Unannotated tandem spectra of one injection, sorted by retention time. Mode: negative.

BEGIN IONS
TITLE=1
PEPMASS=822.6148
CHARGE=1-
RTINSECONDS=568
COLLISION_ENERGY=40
61.9870 100
89.9459 5
153.1686 4
185.8701 4
288.0954 4
301.7932 6
344.9359 5
355.1275 4
END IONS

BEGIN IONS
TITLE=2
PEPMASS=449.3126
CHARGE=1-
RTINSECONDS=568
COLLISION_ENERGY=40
85.0699 69
193.1228 68
194.8649 69
301.8061 100
340.2585 62
341.6789 61
446.5092 69
END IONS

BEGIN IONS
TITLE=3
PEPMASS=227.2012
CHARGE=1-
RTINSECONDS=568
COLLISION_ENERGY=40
57.0334 11
175.9595 9
185.0450 12
203.8746 11
227.2014 100
END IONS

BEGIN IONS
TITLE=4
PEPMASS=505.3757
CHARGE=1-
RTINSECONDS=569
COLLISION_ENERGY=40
59.0125 100
301.7770 10
328.2715 6
445.3554 9
END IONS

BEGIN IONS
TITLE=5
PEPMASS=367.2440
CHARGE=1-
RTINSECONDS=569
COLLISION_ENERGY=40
56.0047 86
91.0386 84
149.0109 82
152.0716 100
END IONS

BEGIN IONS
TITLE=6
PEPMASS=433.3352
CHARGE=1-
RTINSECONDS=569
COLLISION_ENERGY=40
53.0055 20
59.0127 100
68.8842 19
179.7850 24
301.7805 29
346.0383 22
END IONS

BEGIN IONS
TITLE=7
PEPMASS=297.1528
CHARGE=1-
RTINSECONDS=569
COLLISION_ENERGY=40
183.0115 53
297.1528 100
END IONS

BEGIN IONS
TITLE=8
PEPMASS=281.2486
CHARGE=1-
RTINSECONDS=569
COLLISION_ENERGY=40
281.2484 100
END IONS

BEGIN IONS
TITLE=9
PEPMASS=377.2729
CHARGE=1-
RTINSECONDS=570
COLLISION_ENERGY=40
128.0812 70
172.9765 71
288.2331 82
301.7780 100
END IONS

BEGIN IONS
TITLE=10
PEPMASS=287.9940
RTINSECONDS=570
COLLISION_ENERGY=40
59.0125 100
61.9873 9
65.1874 8
128.8234 7
227.9758 8
END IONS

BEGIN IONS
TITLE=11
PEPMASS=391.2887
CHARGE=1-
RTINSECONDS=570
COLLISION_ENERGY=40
59.0125 100
END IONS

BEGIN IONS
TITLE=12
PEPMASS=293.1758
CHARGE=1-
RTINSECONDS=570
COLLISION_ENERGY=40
59.0227 6
96.9587 35
136.0881 21
177.0920 9
192.1154 25
193.1589 47
205.1226 9
220.1464 58
221.1540 100
236.1053 79
249.1867 16
293.1779 70
END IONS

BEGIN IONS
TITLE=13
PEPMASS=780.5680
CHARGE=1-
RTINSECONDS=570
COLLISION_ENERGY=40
61.9870 100
156.8298 6
301.7990 7
404.7373 5
442.0795 5
END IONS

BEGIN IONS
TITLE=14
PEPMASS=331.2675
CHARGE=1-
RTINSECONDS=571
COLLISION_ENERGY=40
110.9548 10
139.9076 9
154.8447 9
159.2071 11
195.9380 9
244.7783 11
283.2383 9
295.2464 20
301.7926 15
313.2575 22
331.2669 100
END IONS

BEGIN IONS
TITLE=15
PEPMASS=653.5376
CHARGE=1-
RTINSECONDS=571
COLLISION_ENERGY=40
59.0126 100
82.9547 17
107.1292 18
301.7991 31
421.8991 21
END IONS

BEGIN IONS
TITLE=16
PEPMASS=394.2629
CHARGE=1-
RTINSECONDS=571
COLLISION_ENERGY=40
53.9138 15
61.9870 100
166.0908 12
226.1104 13
301.7953 60
END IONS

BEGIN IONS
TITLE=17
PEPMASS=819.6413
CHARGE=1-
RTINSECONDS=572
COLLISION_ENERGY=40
60.9486 20
81.0156 21
129.8605 18
301.7948 45
627.5239 100
759.6143 53
END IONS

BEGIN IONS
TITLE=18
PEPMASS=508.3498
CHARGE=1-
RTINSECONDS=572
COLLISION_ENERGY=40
57.9820 21
61.9869 100
62.9336 18
69.0386 24
301.8051 24
END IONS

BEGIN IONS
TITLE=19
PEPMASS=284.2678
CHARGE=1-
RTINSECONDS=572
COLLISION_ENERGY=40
61.9717 5
128.9934 5
135.0836 6
227.9227 4
282.2282 4
284.2674 100
END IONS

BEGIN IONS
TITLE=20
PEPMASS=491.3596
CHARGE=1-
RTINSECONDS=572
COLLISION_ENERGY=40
301.8068 100
355.8158 29
422.9788 32
472.7474 32
END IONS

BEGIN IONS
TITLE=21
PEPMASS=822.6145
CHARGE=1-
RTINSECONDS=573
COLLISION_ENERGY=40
61.9870 100
289.0255 4
301.7719 5
301.8048 9
366.9033 4
801.1877 4
END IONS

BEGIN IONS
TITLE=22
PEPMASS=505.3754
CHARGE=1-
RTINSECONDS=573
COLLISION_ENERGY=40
59.0125 100
124.9597 4
191.8365 5
220.2296 5
236.0026 5
301.8027 9
421.9241 4
END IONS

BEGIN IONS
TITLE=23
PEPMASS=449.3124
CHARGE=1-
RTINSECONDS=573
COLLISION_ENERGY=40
50.9917 63
57.0544 63
61.9873 70
108.0159 67
224.2185 81
301.7968 100
END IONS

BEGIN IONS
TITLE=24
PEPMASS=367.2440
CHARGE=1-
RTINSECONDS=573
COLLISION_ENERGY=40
86.0328 55
175.1304 57
202.9872 68
218.1796 65
301.7920 100
END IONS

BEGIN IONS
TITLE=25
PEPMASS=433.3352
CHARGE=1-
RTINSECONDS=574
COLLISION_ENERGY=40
59.0127 100
79.9415 27
348.7259 27
404.0543 28
END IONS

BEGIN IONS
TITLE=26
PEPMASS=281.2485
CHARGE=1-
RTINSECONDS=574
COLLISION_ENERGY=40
281.2484 100
END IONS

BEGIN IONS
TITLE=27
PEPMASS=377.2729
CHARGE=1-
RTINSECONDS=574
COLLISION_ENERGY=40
82.0815 66
248.8430 61
301.7824 100
318.9868 64
END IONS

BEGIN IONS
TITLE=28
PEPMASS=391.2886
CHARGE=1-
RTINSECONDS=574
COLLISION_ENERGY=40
59.0125 100
END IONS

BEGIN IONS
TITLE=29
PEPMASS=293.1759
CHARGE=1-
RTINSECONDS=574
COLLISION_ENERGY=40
71.0127 6
79.9558 7
96.9589 30
136.0890 24
164.0823 6
177.0914 9
192.1150 19
193.1595 40
220.1467 52
221.1544 100
236.1055 70
249.1866 7
293.1768 61
END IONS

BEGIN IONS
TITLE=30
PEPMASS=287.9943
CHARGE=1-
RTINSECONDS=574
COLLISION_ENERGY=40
59.0125 100
59.7715 6
61.9872 7
64.6060 6
69.8024 6
121.3110 6
227.9742 6
END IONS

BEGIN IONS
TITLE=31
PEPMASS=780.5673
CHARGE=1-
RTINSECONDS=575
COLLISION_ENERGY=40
61.9870 100
68.0205 7
188.2170 8
301.7993 13
381.6706 6
418.8329 7
608.2782 8
END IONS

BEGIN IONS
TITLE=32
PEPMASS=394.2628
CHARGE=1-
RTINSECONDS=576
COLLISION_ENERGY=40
59.0128 22
61.9871 100
89.1252 12
301.7924 74
END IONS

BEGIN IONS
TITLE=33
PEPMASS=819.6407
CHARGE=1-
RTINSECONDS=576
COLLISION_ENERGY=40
60.9818 22
301.7705 46
301.8113 68
609.5154 30
627.5207 100
660.9932 24
759.6179 55
END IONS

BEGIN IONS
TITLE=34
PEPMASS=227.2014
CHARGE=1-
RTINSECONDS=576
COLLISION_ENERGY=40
57.0336 12
58.7037 9
110.4859 9
166.1704 9
227.2013 100
END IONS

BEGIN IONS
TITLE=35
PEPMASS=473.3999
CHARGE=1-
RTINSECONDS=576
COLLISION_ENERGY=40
61.9873 11
327.1813 8
367.3804 8
473.3984 100
END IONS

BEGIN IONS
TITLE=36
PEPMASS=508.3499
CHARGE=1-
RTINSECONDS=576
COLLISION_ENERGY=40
61.9871 100
179.9748 21
215.8725 26
301.8026 26
446.7588 27
END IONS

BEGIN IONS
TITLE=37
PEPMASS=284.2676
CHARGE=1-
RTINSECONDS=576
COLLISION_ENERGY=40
66.9968 5
183.1956 5
242.1752 5
244.0249 6
284.2677 100
END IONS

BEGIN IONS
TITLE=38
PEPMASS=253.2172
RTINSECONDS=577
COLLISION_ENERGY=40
161.0923 1
253.2171 100
END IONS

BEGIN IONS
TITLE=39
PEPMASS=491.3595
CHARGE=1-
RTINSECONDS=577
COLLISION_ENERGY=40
90.9929 18
220.4912 20
301.7944 100
329.5274 23
END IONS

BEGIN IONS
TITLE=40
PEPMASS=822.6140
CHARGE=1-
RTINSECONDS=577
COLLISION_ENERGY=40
61.9871 100
82.0607 4
162.1642 4
188.0661 4
218.9384 4
301.7753 4
397.9286 4
422.3731 4
598.6807 5
END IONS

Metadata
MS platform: Thermo Q Exactive HF hybrid Orbitrap
Sample: run type: blank
Title: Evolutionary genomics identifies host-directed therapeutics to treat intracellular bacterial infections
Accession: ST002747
